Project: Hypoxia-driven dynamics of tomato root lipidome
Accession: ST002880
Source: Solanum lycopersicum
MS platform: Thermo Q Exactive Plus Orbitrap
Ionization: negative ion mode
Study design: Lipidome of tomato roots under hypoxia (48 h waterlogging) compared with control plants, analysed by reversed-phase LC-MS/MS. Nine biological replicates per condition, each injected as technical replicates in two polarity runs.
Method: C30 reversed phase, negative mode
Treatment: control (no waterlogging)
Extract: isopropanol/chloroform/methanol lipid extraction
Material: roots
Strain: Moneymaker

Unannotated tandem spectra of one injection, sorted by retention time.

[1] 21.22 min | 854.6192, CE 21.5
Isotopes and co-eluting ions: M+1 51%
{"peak_mz": [158.974,115.919,100.932], "I": [100,42,15]}

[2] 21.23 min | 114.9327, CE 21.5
{"peak_mz": [114.933,99.924,68.994,69.916,97.930], "I": [100,61,24,16,9]}

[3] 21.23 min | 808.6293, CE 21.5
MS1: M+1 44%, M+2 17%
{"peak_mz": [112.984,68.994], "I": [100,14]}

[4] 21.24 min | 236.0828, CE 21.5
{"peak_mz": [176.024,178.040,71.042,91.930,204.940,71.046,236.081,203.940,174.009,162.893,103.919,194.823,219.788,111.881,71.037,113.146], "I": [100,72,45,42,40,35,34,32,23,21,19,17,15,13,13,12]}

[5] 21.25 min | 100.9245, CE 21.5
{"peak_mz": [100.932,99.924,100.925,100.902,100.966], "I": [100,36,32,1,1]}

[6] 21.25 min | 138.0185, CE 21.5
{"peak_mz": [138.018,108.020,96.959,109.051,67.048], "I": [100,8,4,4,4]}

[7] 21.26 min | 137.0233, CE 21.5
{"peak_mz": [93.033,137.023,93.045,128.851,134.073], "I": [100,82,42,15,13]}

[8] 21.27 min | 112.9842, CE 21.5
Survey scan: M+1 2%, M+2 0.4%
{"peak_mz": [68.994,112.984], "I": [100,10]}

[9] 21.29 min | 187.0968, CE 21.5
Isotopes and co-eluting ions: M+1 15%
{"peak_mz": [187.097,125.096,158.892,159.892,143.898,142.897,99.924,51.079,50.081], "I": [100,48,28,28,13,10,5,4,4]}

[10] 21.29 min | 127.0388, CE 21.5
{"peak_mz": [69.477,83.048,127.039,106.673,102.594,67.697,56.670,50.995], "I": [100,16,9,7,7,6,6,6]}

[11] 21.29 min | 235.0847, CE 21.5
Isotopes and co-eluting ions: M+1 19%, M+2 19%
{"peak_mz": [145.015,71.042,146.958,71.045,202.939,159.885,102.932,173.010,203.940], "I": [100,81,80,80,59,38,35,34,31]}

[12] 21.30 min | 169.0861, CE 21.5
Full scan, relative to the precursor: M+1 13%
{"peak_mz": [125.096,70.054,169.086,70.050,125.060,71.049,52.996], "I": [100,32,30,10,7,6,5]}

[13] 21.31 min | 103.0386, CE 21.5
{"peak_mz": [57.033,103.038,100.924,59.049], "I": [100,23,23,19]}

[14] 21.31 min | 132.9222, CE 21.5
{"peak_mz": [115.919,132.922,100.932,116.920], "I": [100,19,7,5]}

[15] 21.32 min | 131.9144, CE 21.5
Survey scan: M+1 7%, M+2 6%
{"peak_mz": [115.919,99.924,70.079,100.932], "I": [100,9,8,6]}

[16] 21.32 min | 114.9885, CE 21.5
{"peak_mz": [99.924,68.994,97.930], "I": [100,27,11]}

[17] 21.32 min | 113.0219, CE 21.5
{"peak_mz": [68.994], "I": [100]}

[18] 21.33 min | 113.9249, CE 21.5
{"peak_mz": [113.925,68.994,69.998,97.930], "I": [100,84,67,14]}

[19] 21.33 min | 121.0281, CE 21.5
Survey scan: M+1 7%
{"peak_mz": [121.028,71.044,71.040,94.028,94.120,85.096], "I": [100,8,8,4,3,3]}

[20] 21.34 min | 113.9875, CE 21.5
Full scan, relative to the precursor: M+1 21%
{"peak_mz": [68.994,69.998,113.987,97.930,59.049,57.033], "I": [100,83,16,13,4,3]}

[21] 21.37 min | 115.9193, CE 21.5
{"peak_mz": [115.919,99.924], "I": [100,11]}

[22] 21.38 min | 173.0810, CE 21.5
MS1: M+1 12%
{"peak_mz": [173.081,111.080,71.045,71.041,115.920,116.927,142.889,63.958], "I": [100,55,25,18,18,12,9,9]}

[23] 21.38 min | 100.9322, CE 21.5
{"peak_mz": [100.932,99.924,100.925,101.023,100.966,100.902], "I": [100,37,35,1,1,1]}

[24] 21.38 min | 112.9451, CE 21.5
{"peak_mz": [68.994], "I": [100]}

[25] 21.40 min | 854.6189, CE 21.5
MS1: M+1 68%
{"peak_mz": [158.974,115.919,100.932,71.042,71.046], "I": [100,36,20,7,6]}

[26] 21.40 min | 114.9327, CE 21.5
{"peak_mz": [114.933,99.924,68.994,69.915,97.930,69.919,58.072,53.944], "I": [100,54,37,21,8,7,2,2]}

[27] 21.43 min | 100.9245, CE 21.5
{"peak_mz": [100.925,71.044,71.047], "I": [100,9,4]}

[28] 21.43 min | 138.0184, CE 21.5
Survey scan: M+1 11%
{"peak_mz": [138.019,108.020,107.922,120.143,51.959], "I": [100,8,5,4,4]}

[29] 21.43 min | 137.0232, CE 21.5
{"peak_mz": [93.033,137.023,93.044,96.914,56.988], "I": [100,85,37,14,14]}

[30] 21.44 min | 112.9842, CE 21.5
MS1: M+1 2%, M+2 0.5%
{"peak_mz": [68.994,112.984], "I": [100,10]}

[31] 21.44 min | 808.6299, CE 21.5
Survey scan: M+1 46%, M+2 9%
{"peak_mz": [112.984,68.994], "I": [100,13]}

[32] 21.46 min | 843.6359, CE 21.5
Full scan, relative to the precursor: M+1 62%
{"peak_mz": [462.094,333.176,297.868,103.960,188.791,193.138,92.942,96.982], "I": [100,99,91,90,86,83,80,74]}

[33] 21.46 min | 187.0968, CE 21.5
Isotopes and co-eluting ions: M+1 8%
{"peak_mz": [187.097,125.096,143.898,158.892,159.893,142.897,99.889,99.924,75.998], "I": [100,48,15,13,12,10,6,5,5]}

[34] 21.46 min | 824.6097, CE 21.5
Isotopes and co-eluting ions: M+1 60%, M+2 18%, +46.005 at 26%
{"peak_mz": [158.974,115.919,100.932,277.217,71.045,71.049,310.335,71.039,327.878], "I": [100,38,18,14,10,5,4,4,3]}

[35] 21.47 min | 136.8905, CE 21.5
{"peak_mz": [136.891,93.033,93.044], "I": [100,22,12]}

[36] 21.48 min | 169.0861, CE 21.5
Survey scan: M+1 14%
{"peak_mz": [125.096,169.086,70.669,70.665,71.049,68.752], "I": [100,36,19,18,10,5]}

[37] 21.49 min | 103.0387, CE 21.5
{"peak_mz": [57.033,59.049,103.039,100.924], "I": [100,27,24,19]}

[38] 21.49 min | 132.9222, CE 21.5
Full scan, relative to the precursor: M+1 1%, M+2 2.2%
{"peak_mz": [115.919,132.922,100.932,116.920], "I": [100,19,7,4]}

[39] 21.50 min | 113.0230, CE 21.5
{"peak_mz": [68.994], "I": [100]}

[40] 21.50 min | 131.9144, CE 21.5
{"peak_mz": [115.919,99.924,70.737,100.932], "I": [100,9,6,6]}

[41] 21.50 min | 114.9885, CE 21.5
{"peak_mz": [99.924,68.994,70.078,97.930,114.988,70.074], "I": [100,33,17,15,4,4]}

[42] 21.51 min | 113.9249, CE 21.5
{"peak_mz": [113.925,68.994,69.998,97.930,59.049], "I": [100,72,63,11,3]}

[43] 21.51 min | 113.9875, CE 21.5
{"peak_mz": [68.994,69.998,113.988,97.930], "I": [100,90,19,18]}

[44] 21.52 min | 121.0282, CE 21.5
{"peak_mz": [121.028,70.718,61.115,69.787], "I": [100,22,3,3]}

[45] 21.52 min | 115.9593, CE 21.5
{"peak_mz": [99.924,68.991,68.996,115.961], "I": [100,23,20,6]}

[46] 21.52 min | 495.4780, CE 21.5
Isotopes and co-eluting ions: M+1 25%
{"peak_mz": [495.478,59.012,55.054,314.157,418.243,165.184,85.923], "I": [100,9,5,4,4,4,3]}

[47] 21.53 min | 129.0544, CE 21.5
{"peak_mz": [71.043,85.028,71.046,99.924,71.037,80.966], "I": [100,65,52,43,42,25]}

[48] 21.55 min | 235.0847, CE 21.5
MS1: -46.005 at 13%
{"peak_mz": [145.016,71.043,90.932,202.940,71.039,71.047,146.959,159.884], "I": [100,92,76,65,61,51,44,41]}

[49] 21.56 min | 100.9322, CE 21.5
{"peak_mz": [100.932,70.934,83.929], "I": [100,2,1]}

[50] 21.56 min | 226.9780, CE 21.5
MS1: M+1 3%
{"peak_mz": [112.984,68.994,158.975], "I": [100,8,4]}

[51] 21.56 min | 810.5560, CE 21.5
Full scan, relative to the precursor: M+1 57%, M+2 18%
{"peak_mz": [144.922,115.919,100.932,112.984,480.829,749.726], "I": [100,67,28,4,3,3]}

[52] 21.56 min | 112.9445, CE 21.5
{"peak_mz": [68.994], "I": [100]}

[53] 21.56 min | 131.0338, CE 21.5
{"peak_mz": [113.925,99.924,87.044,71.041,71.045,131.034,85.064,71.048], "I": [100,37,20,16,11,9,7,4]}

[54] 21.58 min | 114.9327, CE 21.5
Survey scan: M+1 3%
{"peak_mz": [114.933,99.924,68.994,97.930], "I": [100,70,22,12]}

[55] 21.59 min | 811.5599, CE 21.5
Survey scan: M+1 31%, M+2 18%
{"peak_mz": [144.922,115.919,100.932,145.922,116.919,218.954,742.688,335.186], "I": [100,62,25,22,12,7,5,5]}

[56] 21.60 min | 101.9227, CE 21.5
{"peak_mz": [101.923,99.924], "I": [100,97]}

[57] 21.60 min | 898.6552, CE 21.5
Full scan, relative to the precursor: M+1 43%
{"peak_mz": [898.654,279.233,367.357,99.853,279.261,297.765,289.710,846.971,865.913,813.247,146.918,89.912,175.815,163.073,127.900], "I": [100,71,24,6,5,4,4,4,4,4,4,3,3,3,3]}

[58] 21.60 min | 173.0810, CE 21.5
{"peak_mz": [173.081,111.080,71.040,71.044,116.927,71.048,59.012], "I": [100,59,27,19,12,12,12]}

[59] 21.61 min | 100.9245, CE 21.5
{"peak_mz": [100.925,83.929], "I": [100,2]}

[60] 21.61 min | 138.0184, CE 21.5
{"peak_mz": [138.018,108.021,66.083,96.958,61.922], "I": [100,11,3,3,3]}

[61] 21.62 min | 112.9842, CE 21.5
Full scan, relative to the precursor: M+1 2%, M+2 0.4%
{"peak_mz": [68.994,112.984], "I": [100,10]}

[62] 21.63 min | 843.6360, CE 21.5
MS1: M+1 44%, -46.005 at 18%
{"peak_mz": [71.040,158.974,71.045,71.048,322.347,168.093,204.200], "I": [100,99,72,48,33,32,29]}

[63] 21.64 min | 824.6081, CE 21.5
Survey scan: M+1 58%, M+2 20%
{"peak_mz": [158.974,115.919,100.932], "I": [100,43,15]}

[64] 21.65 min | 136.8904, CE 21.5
{"peak_mz": [136.891,93.033,93.044,82.922,94.058,64.039], "I": [100,15,11,2,2,2]}

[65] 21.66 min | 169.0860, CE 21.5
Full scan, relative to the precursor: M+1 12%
{"peak_mz": [125.096,169.086,71.048,125.059,97.064], "I": [100,25,8,6,4]}

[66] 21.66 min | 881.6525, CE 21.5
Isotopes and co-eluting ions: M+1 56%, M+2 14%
{"peak_mz": [70.386,70.382,342.633,476.702,765.252,78.255,108.030,99.828], "I": [100,27,16,15,15,15,14,13]}

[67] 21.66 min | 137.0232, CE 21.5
{"peak_mz": [137.023,93.033,71.038,93.044,71.043,71.047,73.959], "I": [100,80,39,35,28,25,12]}

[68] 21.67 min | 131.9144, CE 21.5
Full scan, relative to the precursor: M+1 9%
{"peak_mz": [115.919,99.924,100.932], "I": [100,8,5]}

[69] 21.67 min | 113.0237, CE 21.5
{"peak_mz": [68.994], "I": [100]}

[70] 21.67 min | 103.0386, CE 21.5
{"peak_mz": [57.033,103.038,99.924,100.925,59.049], "I": [100,31,22,21,16]}

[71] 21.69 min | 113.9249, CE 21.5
{"peak_mz": [113.925,68.994,69.998,97.930], "I": [100,60,55,12]}

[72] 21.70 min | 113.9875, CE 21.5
{"peak_mz": [68.994,69.998,97.930,113.988], "I": [100,77,17,16]}

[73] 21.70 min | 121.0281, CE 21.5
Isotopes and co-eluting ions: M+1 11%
{"peak_mz": [121.028,97.266,94.029,51.064,90.528], "I": [100,11,4,2,2]}

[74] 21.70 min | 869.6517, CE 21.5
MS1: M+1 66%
{"peak_mz": [158.975,267.190,725.197,738.312,278.777], "I": [100,44,44,42,40]}
